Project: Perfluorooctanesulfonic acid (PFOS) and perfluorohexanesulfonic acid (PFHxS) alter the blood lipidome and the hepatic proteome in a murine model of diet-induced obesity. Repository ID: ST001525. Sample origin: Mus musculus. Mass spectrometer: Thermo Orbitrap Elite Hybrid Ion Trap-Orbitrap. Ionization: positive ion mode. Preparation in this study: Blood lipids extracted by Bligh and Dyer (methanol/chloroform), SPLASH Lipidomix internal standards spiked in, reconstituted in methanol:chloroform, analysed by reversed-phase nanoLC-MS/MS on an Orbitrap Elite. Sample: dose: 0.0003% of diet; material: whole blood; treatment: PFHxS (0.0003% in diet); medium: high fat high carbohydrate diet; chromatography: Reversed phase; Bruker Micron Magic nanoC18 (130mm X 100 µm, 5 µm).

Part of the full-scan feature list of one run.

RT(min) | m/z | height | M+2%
0.19 | 413.073 | 3.4e6 | -
0.19 | 489.071 | 1.5e6 | 16
0.19 | 353.070 | 8.4e5 | -
0.19 | 457.099 | 2.8e5 | -
0.19 | 399.057 | 1.9e5 | -
0.19 | 566.069 | 1.9e5 | -
0.26 | 536.166 | 8.3e7 | 36
0.26 | 503.108 | 5.2e7 | 32
0.26 | 519.139 | 2.8e7 | 27
0.26 | 415.037 | 2.2e7 | 20
0.26 | 541.120 | 2.2e7 | 26
0.26 | 507.100 | 1.0e6 | -
0.26 | 523.131 | 4.5e5 | -
0.26 | 399.006 | 2.9e5 | -
0.26 | 419.030 | 2.8e5 | -
0.26 | 445.084 | 2.3e5 | -
0.31 | 376.259 | 1.7e7 | -
0.31 | 398.241 | 7.7e6 | -
0.31 | 540.158 | 1.8e6 | -
0.38 | 465.246 | 1.8e5 | -
0.38 | 433.047 | 1.7e5 | -
0.44 | 397.220 | 1.0e6 | -
0.44 | 407.240 | 3.6e5 | -
0.44 | 405.225 | 2.9e5 | -
0.44 | 358.992 | 2.8e5 | -
0.44 | 423.235 | 2.7e5 | -
0.44 | 391.209 | 2.6e5 | -
0.44 | 547.094 | 2.6e5 | -
0.44 | 807.572 | 2.6e5 | -
0.44 | 432.067 | 2.1e5 | -
0.44 | 607.115 | 1.9e5 | -
0.51 | 351.091 | 1.0e7 | 9
0.51 | 839.174 | 4.3e6 | 50
0.51 | 352.090 | 1.4e6 | -
0.51 | 563.089 | 1.1e6 | 17
0.51 | 931.203 | 7.4e5 | -
0.51 | 427.089 | 7.3e5 | -
0.51 | 732.553 | 6.5e5 | -
0.51 | 565.283 | 5.5e5 | -
0.51 | 639.088 | 4.7e5 | -
